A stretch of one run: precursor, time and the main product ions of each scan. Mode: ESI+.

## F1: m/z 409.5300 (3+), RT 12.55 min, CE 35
m/z: 85.3040; 86.0606; 129.1023; 145.0973; 157.9706; 167.0816; 175.1190; 175.8962; 240.1048; 251.9742; 256.2155; 321.2854; 329.1922; 371.6957; 457.2874; 658.2140; 675.5635; 721.0875; 741.6707; 840.8562; 1024.0280
abundance: 408; 1000; 983; 761; 426; 456; 751; 429; 452; 460; 459; 503; 863; 956; 580; 480; 490; 482; 479; 487; 592

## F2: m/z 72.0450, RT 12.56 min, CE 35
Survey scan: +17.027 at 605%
m/z: 54.0346; 55.0186; 55.0550; 56.0503; 56.2527; 60.4972; 62.9356; 72.0451
abundance: 108; 32; 129; 44; 29; 27; 27; 1000

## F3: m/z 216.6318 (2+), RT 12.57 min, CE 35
m/z: 62.8570; 65.3595; 70.0658; 70.7893; 73.7794; 76.9573; 76.9596; 84.0450; 84.0814; 85.0845; 112.0873; 116.0710; 129.1026; 130.0866; 175.1194; 189.0869; 207.2569; 209.0923; 216.6318; 286.1519; 304.1616; 304.8722
abundance: 76; 74; 202; 65; 68; 62; 64; 83; 1000; 92; 124; 89; 176; 101; 237; 75; 62; 92; 95; 66; 335; 76

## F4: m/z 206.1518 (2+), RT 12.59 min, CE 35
m/z: 59.8335; 62.0847; 62.4920; 64.5285; 69.9172; 69.9755; 75.1950; 84.0813; 86.0057; 86.7860; 87.0445; 93.9717; 116.0532; 142.0864; 149.0234; 177.4600; 206.1520; 225.0430; 240.3750; 241.1545; 304.8771; 330.8737
abundance: 33; 48; 39; 35; 37; 37; 37; 92; 37; 35; 41; 36; 48; 37; 134; 40; 1000; 79; 34; 81; 66; 35

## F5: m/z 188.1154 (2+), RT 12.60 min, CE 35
m/z: 60.0816; 70.0659; 84.0450; 88.0221; 100.0761; 100.5919; 102.0553; 114.5894; 117.1026; 130.0504; 133.5970; 134.0989; 156.1077; 165.1130; 169.0975; 170.0633; 183.1493; 188.1163; 206.4675; 228.1706; 229.1743; 246.1813
abundance: 185; 130; 830; 171; 157; 759; 571; 140; 412; 414; 1000; 208; 296; 709; 396; 425; 800; 207; 145; 521; 141; 400

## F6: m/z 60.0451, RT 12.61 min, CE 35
m/z: 59.0295; 59.0611; 60.0451; 60.0564; 60.0582; 60.0645; 60.0815
abundance: 5; 1000; 65; 51; 12; 38; 15

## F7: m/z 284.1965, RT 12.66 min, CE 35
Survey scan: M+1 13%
m/z: 84.0813; 88.0591; 108.9987; 146.0271; 151.8979; 165.8950; 166.1996; 193.1337; 209.1303; 239.1393; 239.1751; 284.1968
abundance: 407; 321; 303; 858; 262; 274; 321; 441; 323; 656; 624; 1000

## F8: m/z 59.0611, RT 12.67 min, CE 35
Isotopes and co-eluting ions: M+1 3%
m/z: 59.0348; 59.0611; 59.0865
abundance: 13; 1000; 12

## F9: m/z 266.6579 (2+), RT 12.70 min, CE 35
m/z: 56.1421; 60.4657; 65.3226; 71.2413; 84.0814; 87.7384; 98.0604; 101.0234; 116.0708; 128.0707; 129.1023; 130.0864; 137.1072; 221.1647; 224.3783; 230.1020; 232.1400; 248.1129; 258.1451; 271.3227; 320.8177; 422.8455
abundance: 114; 94; 117; 97; 900; 89; 142; 80; 145; 327; 442; 138; 122; 407; 93; 376; 122; 1000; 130; 94; 86; 93

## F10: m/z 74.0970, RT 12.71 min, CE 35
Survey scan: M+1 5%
m/z: 56.0502; 57.0343; 58.4045; 60.4330; 60.5717; 60.6596; 65.4184; 65.4351; 74.0971
abundance: 87; 22; 18; 18; 21; 25; 26; 22; 1000

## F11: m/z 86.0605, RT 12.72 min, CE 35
m/z: 55.9024; 57.0342; 65.0973; 69.0341; 86.0606
abundance: 76; 115; 83; 415; 1000

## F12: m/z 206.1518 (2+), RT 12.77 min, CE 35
m/z: 58.0658; 60.0815; 70.0657; 84.0813; 85.0846; 128.1072; 138.0912; 143.1543; 149.0233; 152.1069; 161.6276; 183.1493; 184.1570; 184.6589; 197.1466; 206.1519; 225.0427; 240.1701; 241.1546; 242.1580; 284.1967; 304.8773
abundance: 21; 15; 9; 86; 7; 20; 12; 16; 18; 7; 7; 25; 47; 7; 10; 1000; 11; 7; 70; 9; 10; 12

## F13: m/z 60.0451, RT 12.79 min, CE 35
m/z: 59.0611; 60.0451; 60.0563; 60.0581; 60.0645; 60.0815
abundance: 1000; 77; 47; 15; 37; 16

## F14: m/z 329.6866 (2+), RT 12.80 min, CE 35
m/z: 70.0658; 84.0813; 98.9846; 112.0875; 120.0812; 121.0652; 129.0184; 129.1025; 130.0866; 139.0027; 147.1130; 157.0134; 175.1194; 185.0810; 203.9145; 240.1466; 268.1401; 269.1435; 304.8733; 329.6875; 387.2162; 415.2098
abundance: 1000; 629; 140; 160; 251; 351; 775; 309; 160; 182; 154; 424; 302; 225; 308; 148; 920; 156; 368; 426; 252; 395

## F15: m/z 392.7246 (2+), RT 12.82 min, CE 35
m/z: 65.1428; 65.1923; 67.8988; 70.0659; 80.6545; 86.0969; 143.1181; 149.0234; 150.0269; 167.0338; 169.0607; 175.1192; 208.8223; 304.8633; 304.8811; 328.2041; 328.7047; 329.1933; 383.7205; 384.2144; 384.9166; 392.7241
abundance: 122; 167; 124; 513; 155; 287; 212; 1000; 630; 156; 189; 204; 152; 127; 132; 674; 312; 286; 191; 137; 129; 639

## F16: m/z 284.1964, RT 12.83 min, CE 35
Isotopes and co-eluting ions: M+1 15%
m/z: 67.9000; 67.9801; 84.0814; 110.0719; 146.0271; 176.1814; 192.0320; 213.0293; 229.9677; 230.9978; 234.1424; 239.1390; 239.1749; 249.0340; 274.0680; 280.9551; 284.1962
abundance: 316; 406; 318; 429; 682; 324; 554; 297; 293; 324; 274; 948; 420; 313; 338; 319; 1000

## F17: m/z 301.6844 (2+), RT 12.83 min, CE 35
m/z: 60.2990; 65.0700; 65.1218; 65.1238; 65.1264; 67.7237; 67.7391; 70.0658; 70.4854; 74.0607; 84.0813; 87.3470; 95.9102; 129.1023; 130.0865; 175.1191; 208.9906; 255.1445; 272.1716; 328.9572; 329.1924; 400.2681
abundance: 184; 152; 178; 172; 172; 154; 165; 456; 166; 268; 483; 156; 157; 1000; 319; 561; 151; 182; 507; 186; 248; 309

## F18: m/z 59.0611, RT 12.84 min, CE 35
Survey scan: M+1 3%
m/z: 58.0658; 59.0352; 59.0611; 59.0863
abundance: 6; 7; 1000; 6

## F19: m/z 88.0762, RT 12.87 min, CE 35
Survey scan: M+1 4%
m/z: 56.0542; 70.0658; 72.0450; 81.8694; 88.0762
abundance: 8; 44; 32; 7; 1000

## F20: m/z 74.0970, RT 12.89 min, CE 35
m/z: 53.0637; 56.0502; 56.8876; 57.0342; 57.0706; 58.6318; 60.5869; 60.7552; 62.8124; 65.2654; 70.8728; 70.8890; 71.8051; 74.0971
abundance: 18; 88; 22; 31; 37; 18; 20; 21; 20; 19; 21; 22; 22; 1000

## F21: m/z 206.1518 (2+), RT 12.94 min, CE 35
m/z: 58.0659; 60.0815; 70.0658; 84.0813; 128.1071; 138.0911; 143.1543; 144.1385; 149.0232; 161.6279; 183.1492; 183.6229; 184.1571; 184.6587; 197.1467; 206.1518; 240.1708; 241.1544; 242.1581; 284.1971
abundance: 23; 12; 12; 78; 20; 14; 12; 5; 11; 6; 12; 5; 45; 14; 6; 1000; 6; 81; 13; 8

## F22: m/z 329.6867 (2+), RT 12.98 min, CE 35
m/z: 67.8301; 70.0658; 84.0814; 112.0873; 115.0868; 120.0810; 121.0650; 129.0184; 129.1024; 138.0914; 139.0024; 157.0133; 175.1192; 185.0808; 203.9272; 240.1449; 268.1403; 304.8711; 329.6866; 387.2139; 415.2084; 439.1494
abundance: 104; 984; 548; 145; 150; 219; 1000; 723; 360; 299; 188; 256; 278; 130; 238; 123; 986; 304; 294; 259; 345; 119

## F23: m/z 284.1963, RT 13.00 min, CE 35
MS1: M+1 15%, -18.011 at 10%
m/z: 53.9833; 70.0658; 110.0718; 145.0819; 146.0269; 148.9402; 192.0327; 193.1327; 209.0918; 219.8819; 221.1286; 239.1386; 239.1751; 245.2987; 271.7189; 284.1970
abundance: 284; 472; 287; 289; 634; 309; 344; 507; 554; 283; 458; 1000; 380; 272; 279; 294

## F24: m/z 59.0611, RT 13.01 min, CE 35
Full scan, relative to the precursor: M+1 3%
m/z: 58.0659; 59.0354; 59.0611
abundance: 5; 6; 1000

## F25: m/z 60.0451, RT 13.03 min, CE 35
m/z: 59.0353; 59.0611; 60.0451; 60.0564; 60.0582; 60.0645; 60.0815
abundance: 6; 1000; 70; 49; 10; 38; 8

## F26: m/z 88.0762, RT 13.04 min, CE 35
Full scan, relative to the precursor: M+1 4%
m/z: 68.0670; 70.0658; 72.0450; 76.9414; 88.0762
abundance: 8; 41; 11; 7; 1000

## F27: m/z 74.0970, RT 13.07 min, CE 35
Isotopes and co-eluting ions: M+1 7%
m/z: 56.0503; 57.0707; 60.2381; 60.2964; 62.4800; 62.5006; 62.5939; 62.6189; 64.9943; 65.0862; 65.1371; 67.6498; 67.6647; 74.0971
abundance: 85; 96; 30; 23; 24; 26; 21; 22; 21; 21; 19; 19; 27; 1000

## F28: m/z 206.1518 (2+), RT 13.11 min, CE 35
m/z: 58.0659; 60.0815; 70.0657; 84.0813; 128.1070; 130.0863; 138.0912; 143.1543; 149.0231; 161.6283; 183.1495; 183.6230; 184.1571; 184.6591; 197.1463; 206.1519; 225.0427; 240.1709; 240.2067; 241.1547; 242.1580; 304.8774
abundance: 20; 11; 11; 99; 15; 12; 13; 9; 26; 9; 27; 9; 50; 9; 13; 1000; 11; 11; 8; 101; 12; 12

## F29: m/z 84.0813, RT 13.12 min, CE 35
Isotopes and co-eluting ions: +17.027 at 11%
m/z: 56.0503; 68.0250; 84.0813
abundance: 120; 95; 1000

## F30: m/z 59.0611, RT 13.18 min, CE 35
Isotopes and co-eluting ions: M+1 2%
m/z: 58.0659; 59.0361; 59.0611; 59.0870
abundance: 11; 6; 1000; 7

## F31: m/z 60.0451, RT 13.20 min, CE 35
m/z: 58.0660; 60.0452
abundance: 79; 1000

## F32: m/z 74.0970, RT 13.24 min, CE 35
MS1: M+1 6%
m/z: 50.2523; 54.2434; 56.0502; 57.0707; 62.9246; 62.9310; 62.9372; 65.3551; 65.3672; 65.3876; 65.4174; 67.9947; 74.0971
abundance: 21; 19; 69; 109; 17; 18; 15; 18; 20; 25; 18; 21; 1000

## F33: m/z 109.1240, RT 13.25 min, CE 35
m/z: 63.0917; 76.9002; 109.1241
abundance: 151; 24; 1000

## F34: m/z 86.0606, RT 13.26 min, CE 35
m/z: 57.0342; 58.0336; 69.0342; 86.0606
abundance: 91; 84; 255; 1000

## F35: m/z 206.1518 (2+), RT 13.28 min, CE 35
m/z: 50.8149; 58.0660; 60.0815; 60.7259; 65.6887; 65.7078; 74.1606; 84.0814; 87.0446; 125.9006; 128.1072; 130.0866; 149.0233; 150.0268; 184.1571; 206.1520; 225.0429; 227.0227; 240.1715; 241.1546; 304.8768; 317.1872
abundance: 14; 15; 15; 16; 16; 15; 14; 104; 28; 15; 23; 14; 52; 19; 53; 1000; 21; 17; 16; 93; 21; 15

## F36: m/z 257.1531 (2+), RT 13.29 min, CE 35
m/z: 65.2191; 65.2644; 67.8730; 84.0815; 84.1108; 91.7667; 100.9110; 104.1074; 137.1075; 167.1181; 174.2769; 193.1337; 204.8718; 212.0950; 213.0989; 238.4800; 239.1395; 257.1495; 298.4762; 304.8655; 383.4431; 432.2927
abundance: 30; 34; 30; 65; 36; 33; 31; 75; 31; 162; 31; 54; 83; 1000; 44; 33; 114; 744; 30; 76; 31; 31

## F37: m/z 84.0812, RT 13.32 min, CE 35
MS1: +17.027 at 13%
m/z: 56.0503; 68.0251; 72.9234; 84.0813
abundance: 169; 100; 45; 1000

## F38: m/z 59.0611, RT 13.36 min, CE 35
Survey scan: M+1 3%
m/z: 58.0659; 59.0611
abundance: 98; 1000

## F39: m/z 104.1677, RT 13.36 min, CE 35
m/z: 58.0659; 60.0815
abundance: 83; 1000

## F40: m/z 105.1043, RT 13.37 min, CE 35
m/z: 58.0659; 59.0737; 60.0815; 61.0849; 61.9677; 68.0281; 88.8801
abundance: 59; 26; 1000; 59; 25; 29; 29

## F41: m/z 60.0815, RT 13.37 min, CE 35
m/z: 58.0659; 60.0815
abundance: 300; 1000

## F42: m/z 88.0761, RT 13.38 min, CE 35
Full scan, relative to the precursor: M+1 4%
m/z: 58.0543; 70.0659; 71.0862; 72.0449; 88.0762
abundance: 6; 41; 9; 14; 1000

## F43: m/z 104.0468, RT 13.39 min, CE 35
m/z: 58.0659; 60.0815
abundance: 60; 1000

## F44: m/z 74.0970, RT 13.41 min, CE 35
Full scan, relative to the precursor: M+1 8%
m/z: 56.0503; 57.0706; 60.4027; 60.4115; 60.4755; 62.7580; 62.7812; 65.1905; 65.2666; 65.2685; 65.3141; 65.3417; 67.8059; 67.8767; 67.9530; 70.6671; 70.7218; 70.7664; 74.0971
abundance: 49; 60; 12; 11; 13; 12; 11; 11; 13; 11; 11; 13; 13; 14; 14; 15; 15; 13; 1000

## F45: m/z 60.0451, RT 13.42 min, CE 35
m/z: 56.0839; 58.0659; 60.0452
abundance: 54; 1000; 791

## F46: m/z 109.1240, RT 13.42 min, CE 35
m/z: 61.0759; 63.0916; 109.1241
abundance: 16; 173; 1000

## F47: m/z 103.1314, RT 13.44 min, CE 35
m/z: 58.0659; 60.0815; 92.8749; 103.1313
abundance: 70; 1000; 39; 55

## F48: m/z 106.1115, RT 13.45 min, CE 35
m/z: 58.0659; 59.0692; 60.0815; 61.0849; 106.1109; 106.1146
abundance: 101; 56; 786; 1000; 655; 182

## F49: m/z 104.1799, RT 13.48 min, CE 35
m/z: 58.0659; 60.0816
abundance: 87; 1000

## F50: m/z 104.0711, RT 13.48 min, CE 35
m/z: 58.0659; 60.0815
abundance: 82; 1000

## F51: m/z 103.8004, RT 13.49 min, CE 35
m/z: 58.0659; 60.0815
abundance: 65; 1000

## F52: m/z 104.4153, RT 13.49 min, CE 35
m/z: 58.0659; 60.0815
abundance: 86; 1000

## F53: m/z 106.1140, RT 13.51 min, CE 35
m/z: 58.0659; 59.0693; 60.0815; 61.0849; 106.1109; 106.1146
abundance: 75; 68; 718; 1000; 589; 155

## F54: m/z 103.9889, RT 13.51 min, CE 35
m/z: 58.0659; 60.0815
abundance: 89; 1000

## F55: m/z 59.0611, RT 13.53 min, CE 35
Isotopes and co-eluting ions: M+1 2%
m/z: 56.0503; 59.0612
abundance: 7; 1000

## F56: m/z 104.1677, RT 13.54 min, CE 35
m/z: 58.0659; 59.0737; 60.0815
abundance: 62; 32; 1000

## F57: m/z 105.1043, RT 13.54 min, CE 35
m/z: 58.0659; 60.0815; 61.0849
abundance: 82; 1000; 73

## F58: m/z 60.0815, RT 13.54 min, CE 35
m/z: 58.0659; 60.0815
abundance: 310; 1000

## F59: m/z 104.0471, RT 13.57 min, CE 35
m/z: 58.0659; 60.0815
abundance: 66; 1000

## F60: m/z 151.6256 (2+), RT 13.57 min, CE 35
m/z: 58.0659; 59.0737; 62.7577; 65.2217; 65.2387; 65.2918; 67.8180; 70.6121; 70.6538; 71.9551; 89.0600; 98.9428; 114.1278; 121.0586; 123.0637; 123.0918; 124.0760; 128.6232; 134.0602; 135.9877; 151.6256; 204.2985
abundance: 207; 203; 36; 41; 34; 36; 35; 35; 37; 34; 48; 33; 62; 33; 46; 43; 37; 139; 44; 33; 1000; 102

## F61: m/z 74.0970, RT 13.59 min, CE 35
m/z: 55.9381; 56.0503; 57.0343; 57.0707; 62.8493; 62.9241; 67.9390; 68.0623; 74.0971
abundance: 8; 27; 9; 15; 10; 11; 8; 12; 1000

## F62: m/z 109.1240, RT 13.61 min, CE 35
m/z: 61.0760; 62.0882; 63.0916; 109.1241
abundance: 12; 5; 165; 1000

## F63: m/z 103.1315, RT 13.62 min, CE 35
m/z: 58.0659; 60.0815; 66.9921; 83.9582
abundance: 107; 1000; 46; 40

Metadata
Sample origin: Bacteroides thetaiotaomicron
Mass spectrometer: Thermo Q-Exactive HF
Study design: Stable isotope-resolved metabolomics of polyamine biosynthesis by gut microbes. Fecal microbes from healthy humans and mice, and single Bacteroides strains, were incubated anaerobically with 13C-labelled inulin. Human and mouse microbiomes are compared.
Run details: treatment: 13C-labelled inulin tracer; method: HILIC-HRMS; strain: ATCC 29148; material: microbial cells; time: 24 h
Project: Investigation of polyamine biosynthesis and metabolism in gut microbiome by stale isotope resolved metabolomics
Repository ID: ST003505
